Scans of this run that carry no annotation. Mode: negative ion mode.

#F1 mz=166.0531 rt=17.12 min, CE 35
ions <- data.frame(Mz = c(166.0531, 79.9559, 68.9943, 122.9662, 140.9767, 60.9918, 80.9638, 56.9943, 122.0313, 141.0199),
  i = c(100, 34, 28, 26, 13, 7, 3, 3, 1, 1))

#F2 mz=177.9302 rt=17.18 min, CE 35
ions <- data.frame(Mz = c(78.9580, 89.0726, 120.9719, 136.8429, 60.9918, 81.0761),
  i = c(100, 80, 78, 72, 69, 69))

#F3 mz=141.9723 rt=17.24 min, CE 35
ions <- data.frame(Mz = c(60.9917, 97.9821, 84.9162),
  i = c(100, 73, 42))

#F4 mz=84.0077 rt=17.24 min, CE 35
ions <- data.frame(Mz = c(61.2964, 53.6596),
  i = c(100, 87))

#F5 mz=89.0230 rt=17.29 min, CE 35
ions <- data.frame(Mz = c(89.0230, 71.0126, 87.0072, 73.0100),
  i = c(100, 5, 3, 3))

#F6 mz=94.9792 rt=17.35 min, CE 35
ions <- data.frame(Mz = c(76.9686, 94.9792),
  i = c(100, 66))

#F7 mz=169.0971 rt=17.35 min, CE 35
ions <- data.frame(Mz = c(169.0973, 125.0959, 142.1218, 136.1042, 156.0434, 164.9079, 95.8759),
  i = c(100, 11, 10, 10, 10, 8, 8))

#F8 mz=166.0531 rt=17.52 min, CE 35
ions <- data.frame(Mz = c(166.0531, 79.9559, 68.9943, 122.9662, 80.9639, 140.9770, 122.0314, 60.9916),
  i = c(100, 37, 23, 4, 4, 3, 2, 2))

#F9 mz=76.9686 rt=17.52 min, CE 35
ions <- data.frame(Mz = c(76.9686, 59.9839, 53.6959, 69.7511, 63.7626, 58.9705),
  i = c(100, 2, 1, 1, 1, 1))

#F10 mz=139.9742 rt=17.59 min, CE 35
ions <- data.frame(Mz = c(95.9844, 60.9918, 78.9577, 74.9925, 56.9944),
  i = c(100, 58, 22, 19, 9))

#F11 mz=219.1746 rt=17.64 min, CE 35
ions <- data.frame(Mz = c(219.1747, 60.9917),
  i = c(100, 1))

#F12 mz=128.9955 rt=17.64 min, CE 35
ions <- data.frame(Mz = c(128.9955, 58.9925, 68.9943, 85.0282, 114.1563, 77.8752, 112.9379),
  i = c(100, 68, 63, 4, 3, 3, 3))

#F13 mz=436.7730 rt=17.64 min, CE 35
ions <- data.frame(Mz = c(236.8604, 72.9683, 254.8708),
  i = c(100, 4, 3))

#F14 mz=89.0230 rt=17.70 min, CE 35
ions <- data.frame(Mz = c(89.0230, 81.0730, 71.0125),
  i = c(100, 3, 2))

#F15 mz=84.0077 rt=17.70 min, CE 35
ions <- data.frame(Mz = c(52.2338, 66.5744, 63.9447),
  i = c(100, 97, 83))

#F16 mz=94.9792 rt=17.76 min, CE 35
ions <- data.frame(Mz = c(76.9686, 94.9792),
  i = c(100, 70))

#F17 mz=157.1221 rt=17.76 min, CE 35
ions <- data.frame(Mz = c(74.9924, 157.1221, 90.9700, 75.9932, 94.9791, 113.0593, 73.9650),
  i = c(100, 96, 16, 16, 8, 6, 3))

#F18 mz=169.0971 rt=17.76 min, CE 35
ions <- data.frame(Mz = c(169.0970, 125.0965, 71.0125, 142.1233, 153.0906, 114.9229, 57.9679),
  i = c(100, 13, 10, 8, 8, 6, 6))

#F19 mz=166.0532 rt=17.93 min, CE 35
ions <- data.frame(Mz = c(166.0531, 79.9559, 68.9943, 80.9637, 122.9662, 122.0312, 140.9764),
  i = c(100, 40, 19, 3, 2, 1, 1))

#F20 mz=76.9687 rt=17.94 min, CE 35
ions <- data.frame(Mz = c(76.9686, 59.9840, 55.3048, 60.2760, 61.7332),
  i = c(100, 2, 1, 1, 1))

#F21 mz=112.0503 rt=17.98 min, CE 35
ions <- data.frame(Mz = c(112.0504, 68.9944, 110.5048, 53.2724, 61.6497),
  i = c(100, 48, 7, 5, 5))

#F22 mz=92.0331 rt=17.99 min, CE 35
ions <- data.frame(Mz = c(92.0331, 73.0098, 73.8908, 50.9342),
  i = c(100, 16, 8, 7))

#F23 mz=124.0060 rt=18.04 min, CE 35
ions <- data.frame(Mz = c(124.0060, 79.9559, 99.9915, 62.9501),
  i = c(100, 62, 33, 30))

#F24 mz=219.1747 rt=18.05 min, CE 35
ions <- data.frame(Mz = c(219.1747, 219.2590, 219.0767, 219.2105, 219.1303, 219.0998),
  i = c(100, 1, 1, 1, 1, 1))

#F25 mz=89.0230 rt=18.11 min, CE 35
ions <- data.frame(Mz = c(89.0230, 71.0124, 85.1689, 61.3472, 73.1561, 62.3581, 56.5530),
  i = c(100, 3, 2, 2, 2, 2, 2))

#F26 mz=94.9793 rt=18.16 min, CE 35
ions <- data.frame(Mz = c(76.9686, 94.9792),
  i = c(100, 73))

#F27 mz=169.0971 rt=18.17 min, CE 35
ions <- data.frame(Mz = c(169.0969, 125.0955, 87.8247, 91.2448, 51.4111, 64.4276, 53.6270),
  i = c(100, 7, 6, 6, 6, 5, 5))

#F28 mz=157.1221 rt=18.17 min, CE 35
ions <- data.frame(Mz = c(90.9699, 74.9924, 157.1221, 75.9932, 74.0233, 113.0593, 78.9577, 90.9464, 90.9911),
  i = c(100, 66, 53, 9, 4, 4, 3, 2, 2))

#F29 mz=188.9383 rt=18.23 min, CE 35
ions <- data.frame(Mz = c(188.9384, 56.9944, 114.9638, 148.9608, 59.9841, 120.9960, 74.9926),
  i = c(100, 70, 16, 15, 11, 5, 4))

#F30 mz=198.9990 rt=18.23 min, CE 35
ions <- data.frame(Mz = c(128.9955, 68.9943, 58.9925, 146.9860, 60.9917, 154.9584, 172.9250),
  i = c(100, 27, 20, 14, 13, 11, 2))

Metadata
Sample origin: Mus musculus
Mass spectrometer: Thermo Q Exactive Orbitrap
Preparation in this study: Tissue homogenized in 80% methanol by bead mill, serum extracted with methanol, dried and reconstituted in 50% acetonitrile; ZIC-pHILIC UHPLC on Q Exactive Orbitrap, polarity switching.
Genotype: Akita diabetic dam
Material: fetal brain
Health: diabetic pregnancy (hyperglycemic)
Treatment: 13C-glucose infusion of dam for 3 hours
Time: embryonic day 18
Project: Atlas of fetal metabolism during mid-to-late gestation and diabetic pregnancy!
